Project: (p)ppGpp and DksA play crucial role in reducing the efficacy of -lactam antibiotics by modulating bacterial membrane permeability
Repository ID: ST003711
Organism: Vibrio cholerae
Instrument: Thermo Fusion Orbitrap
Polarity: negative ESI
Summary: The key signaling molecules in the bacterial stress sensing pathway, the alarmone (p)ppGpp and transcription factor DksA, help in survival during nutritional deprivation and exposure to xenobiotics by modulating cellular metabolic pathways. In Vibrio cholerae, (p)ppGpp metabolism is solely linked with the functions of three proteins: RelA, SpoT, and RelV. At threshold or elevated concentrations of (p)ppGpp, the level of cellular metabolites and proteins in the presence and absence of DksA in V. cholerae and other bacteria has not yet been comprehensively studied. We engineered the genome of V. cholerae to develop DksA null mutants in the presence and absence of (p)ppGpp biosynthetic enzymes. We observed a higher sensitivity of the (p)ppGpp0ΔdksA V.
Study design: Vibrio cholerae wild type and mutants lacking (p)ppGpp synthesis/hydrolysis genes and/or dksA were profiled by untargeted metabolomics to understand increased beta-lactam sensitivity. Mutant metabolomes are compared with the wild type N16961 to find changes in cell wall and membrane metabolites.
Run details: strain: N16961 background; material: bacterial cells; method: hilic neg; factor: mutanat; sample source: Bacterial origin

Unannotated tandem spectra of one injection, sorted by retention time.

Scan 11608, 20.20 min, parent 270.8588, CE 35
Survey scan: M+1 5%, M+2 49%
strong (>30%): 251.7911 241.1042 220.1276 205.8402 128.9073 85.0436 66.0619 59.0134

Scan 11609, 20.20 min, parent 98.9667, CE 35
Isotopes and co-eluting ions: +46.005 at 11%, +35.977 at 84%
strong (>30%): 60.9926 59.0135
medium (5-30%): 77.9549 63.9653

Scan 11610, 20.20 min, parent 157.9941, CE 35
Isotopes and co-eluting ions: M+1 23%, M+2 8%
strong (>30%): 60.0169 59.0135
weak (<5%): 108.8760 79.0908

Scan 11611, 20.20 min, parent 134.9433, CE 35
strong (>30%): 107.0497 99.9252 70.8854 59.0135
medium (5-30%): 123.9635 120.9907

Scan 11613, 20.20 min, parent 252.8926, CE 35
strong (>30%): 150.0044 149.9980 89.0566 88.0561 76.9776 59.0134

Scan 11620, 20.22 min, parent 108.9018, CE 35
strong (>30%): 106.0509 94.3774 68.4263 65.6050 59.7188 51.6148

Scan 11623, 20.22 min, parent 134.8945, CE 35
strong (>30%): 134.8943 99.9252 59.0134
medium (5-30%): 107.0498 100.8643 90.9352

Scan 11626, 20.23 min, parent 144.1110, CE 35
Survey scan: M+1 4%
strong (>30%): 144.1104 133.4518 68.4159 62.6034 61.9879 57.8063 53.0319

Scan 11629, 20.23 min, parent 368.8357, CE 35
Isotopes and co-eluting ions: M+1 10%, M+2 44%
strong (>30%): 284.2976 239.2099 132.9459 94.9245 59.0134 52.9939

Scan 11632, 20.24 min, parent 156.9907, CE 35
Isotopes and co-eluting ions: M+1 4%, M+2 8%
strong (>30%): 59.0135

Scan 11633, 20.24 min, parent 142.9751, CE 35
strong (>30%): 59.0135
medium (5-30%): 80.9164
weak (<5%): 116.9258

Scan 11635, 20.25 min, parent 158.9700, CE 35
strong (>30%): 59.0135
medium (5-30%): 60.9927
weak (<5%): 130.1107 75.8909 65.0238 61.0176 60.0168 59.0833

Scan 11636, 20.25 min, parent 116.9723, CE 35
strong (>30%): 99.9254 59.0134 50.0738
medium (5-30%): 96.9839 61.0390

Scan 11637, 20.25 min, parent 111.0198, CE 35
strong (>30%): 111.0195 67.0759 65.2673 60.6174

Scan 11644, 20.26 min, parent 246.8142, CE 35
strong (>30%): 175.0758 110.8987 108.9014
medium (5-30%): 203.1438 176.8938 154.0041 136.1251 79.9357

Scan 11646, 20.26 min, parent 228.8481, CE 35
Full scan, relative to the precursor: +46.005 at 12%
strong (>30%): 181.8306 160.9661 98.9477 85.0007 59.0133

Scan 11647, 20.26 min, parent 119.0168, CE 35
strong (>30%): 59.0135

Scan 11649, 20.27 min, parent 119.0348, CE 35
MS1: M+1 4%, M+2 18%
strong (>30%): 59.0135

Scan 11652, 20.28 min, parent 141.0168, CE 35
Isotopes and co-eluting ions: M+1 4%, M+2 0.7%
strong (>30%): 59.0135
weak (<5%): 78.9185

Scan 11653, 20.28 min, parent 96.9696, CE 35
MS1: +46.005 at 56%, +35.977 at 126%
strong (>30%): 60.9928
medium (5-30%): 88.8653 81.2681 79.8274 77.4887 75.2391 74.1709 68.8513 66.7633 66.7317 66.6426 64.7956 62.9223

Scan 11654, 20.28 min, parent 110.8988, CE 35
strong (>30%): 85.8367 79.7886 76.2192 73.2185 63.4769 60.6306 51.6585 51.6201

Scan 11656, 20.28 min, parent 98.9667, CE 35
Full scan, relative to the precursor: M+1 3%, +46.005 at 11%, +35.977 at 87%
strong (>30%): 60.9926 59.0134
medium (5-30%): 58.9062 55.0428

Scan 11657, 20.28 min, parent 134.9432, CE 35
strong (>30%): 99.9252 59.0133
medium (5-30%): 127.9277 114.1247 112.8793 66.0569

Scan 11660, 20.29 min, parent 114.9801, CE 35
strong (>30%): 106.4693 104.4911 94.7418 80.9952 78.8785 75.4680 68.5515 59.7130 58.3560 58.0835 55.7344 54.1724

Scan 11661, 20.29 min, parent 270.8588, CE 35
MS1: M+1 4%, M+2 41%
strong (>30%): 219.1277 183.1483 69.9457 64.0461 61.9626 59.0135 56.0616

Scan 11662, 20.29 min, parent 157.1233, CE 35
strong (>30%): 59.0135

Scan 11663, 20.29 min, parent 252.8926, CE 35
strong (>30%): 240.7243 113.9495 85.1064 67.0992 59.0134

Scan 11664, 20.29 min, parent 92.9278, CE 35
strong (>30%): 65.0140 64.0063 60.0227 59.0134 53.9617

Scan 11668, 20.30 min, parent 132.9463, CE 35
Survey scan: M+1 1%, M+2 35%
strong (>30%): 59.0136
medium (5-30%): 120.3750 83.1544 79.0464 60.1695 58.2295 56.3774 54.5840 51.0945 50.5685

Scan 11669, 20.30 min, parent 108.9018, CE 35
strong (>30%): 81.0234 79.6564 52.7198 52.3258

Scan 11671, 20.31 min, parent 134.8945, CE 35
strong (>30%): 134.8941 99.9254
medium (5-30%): 64.9524 59.0134

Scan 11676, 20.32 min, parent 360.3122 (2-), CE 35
strong (>30%): 236.8606 59.0135
medium (5-30%): 464.7062 341.6680 318.9955 262.7269 173.5539 108.9013 98.8631 85.3984 73.0334 72.9692 69.3915 56.9673 52.7690
weak (<5%): 106.4535 51.3839

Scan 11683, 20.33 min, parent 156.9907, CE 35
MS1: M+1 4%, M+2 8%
strong (>30%): 59.0135

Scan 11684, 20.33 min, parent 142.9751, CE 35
strong (>30%): 59.0135
medium (5-30%): 80.9163
weak (<5%): 99.0057 97.1262 70.9567 60.0168

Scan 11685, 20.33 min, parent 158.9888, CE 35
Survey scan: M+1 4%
strong (>30%): 59.0135
medium (5-30%): 60.9928
weak (<5%): 114.9798 111.1192 78.0092 61.0176 60.0168

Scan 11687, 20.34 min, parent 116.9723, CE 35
strong (>30%): 103.4328 99.9253 76.6473 72.6185 66.6271 66.4019 61.3675 59.0134 56.4427 51.2023

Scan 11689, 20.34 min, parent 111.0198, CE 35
strong (>30%): 111.0195 94.1881

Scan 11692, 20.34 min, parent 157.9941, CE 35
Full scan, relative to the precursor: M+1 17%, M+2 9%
strong (>30%): 59.0135
medium (5-30%): 60.0169
weak (<5%): 59.9208 52.9514

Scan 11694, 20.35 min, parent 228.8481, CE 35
strong (>30%): 167.9121 108.8767 59.0134 56.0211 54.9966

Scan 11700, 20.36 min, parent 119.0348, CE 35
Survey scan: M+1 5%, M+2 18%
strong (>30%): 59.0135

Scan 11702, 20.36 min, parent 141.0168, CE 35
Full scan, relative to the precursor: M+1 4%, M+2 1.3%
strong (>30%): 59.0135
weak (<5%): 78.9184

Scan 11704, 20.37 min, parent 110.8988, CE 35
strong (>30%): 65.7051 64.4350 63.2132 56.0121 51.4116 51.1864 51.1772

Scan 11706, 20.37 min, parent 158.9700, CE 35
strong (>30%): 59.0135
medium (5-30%): 60.9928
weak (<5%): 69.0191 61.0176 60.9942 60.0167

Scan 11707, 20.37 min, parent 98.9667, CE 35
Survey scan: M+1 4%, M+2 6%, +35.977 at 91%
strong (>30%): 60.9926 59.0134
medium (5-30%): 80.3284 66.7239

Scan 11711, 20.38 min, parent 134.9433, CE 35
strong (>30%): 99.9252 59.0133
medium (5-30%): 89.0091 83.9149

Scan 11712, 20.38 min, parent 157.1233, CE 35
strong (>30%): 59.0135

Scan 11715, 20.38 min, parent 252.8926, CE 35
strong (>30%): 239.9759 176.1321 149.9981 149.9857 141.1107 116.1253 77.8782 77.8755 74.9047 59.0134

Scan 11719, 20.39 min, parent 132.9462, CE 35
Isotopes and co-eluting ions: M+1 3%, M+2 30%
strong (>30%): 59.0135
medium (5-30%): 124.5065 90.7718 79.7994 77.1917 56.1735

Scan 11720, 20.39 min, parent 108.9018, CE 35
strong (>30%): 103.6879 80.8557 73.1217 69.4864 61.2253 53.1189 50.9633

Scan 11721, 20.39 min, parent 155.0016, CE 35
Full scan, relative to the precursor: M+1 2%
strong (>30%): 59.0135
weak (<5%): 76.9695

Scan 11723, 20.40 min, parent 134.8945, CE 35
strong (>30%): 134.8943 99.9253 59.0134
medium (5-30%): 107.0496 90.9354

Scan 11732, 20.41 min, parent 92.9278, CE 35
strong (>30%): 65.9981 65.0160 65.0141 59.0134 50.0534

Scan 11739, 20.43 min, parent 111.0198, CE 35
strong (>30%): 111.0195 93.4137 84.9654 84.5683 78.7168 76.7818 69.8008 56.6477 54.5948 50.3694

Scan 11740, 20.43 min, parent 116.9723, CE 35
strong (>30%): 99.9253 69.1075 63.3440 59.0134 52.7819

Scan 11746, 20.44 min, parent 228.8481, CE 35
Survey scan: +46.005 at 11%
strong (>30%): 200.7858 199.0919 191.9294 162.0586 132.0835 108.0463 92.9274 89.0293 70.9786 64.9001 59.0134

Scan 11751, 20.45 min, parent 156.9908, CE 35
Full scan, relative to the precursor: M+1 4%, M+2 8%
strong (>30%): 59.0135

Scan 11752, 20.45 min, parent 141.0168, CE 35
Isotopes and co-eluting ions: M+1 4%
strong (>30%): 59.0135
weak (<5%): 78.9184

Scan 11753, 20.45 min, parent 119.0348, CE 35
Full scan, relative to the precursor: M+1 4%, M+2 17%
strong (>30%): 59.0135

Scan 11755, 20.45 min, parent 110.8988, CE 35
strong (>30%): 91.4359

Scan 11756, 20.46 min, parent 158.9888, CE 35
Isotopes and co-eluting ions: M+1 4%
strong (>30%): 59.0135
medium (5-30%): 60.9928
weak (<5%): 114.1490 65.8918 61.0192 61.0176 60.0167

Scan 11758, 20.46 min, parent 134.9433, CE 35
strong (>30%): 99.9252 60.9927 59.0134
medium (5-30%): 98.1076 53.9742

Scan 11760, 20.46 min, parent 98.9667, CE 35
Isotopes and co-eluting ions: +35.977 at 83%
strong (>30%): 60.9928 59.0134
medium (5-30%): 93.7189 89.5053 74.6168 63.0965 61.3787 53.8599 53.4989 51.7346

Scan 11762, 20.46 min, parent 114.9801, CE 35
strong (>30%): 104.8593 95.8896 66.0500 59.0134 55.0118
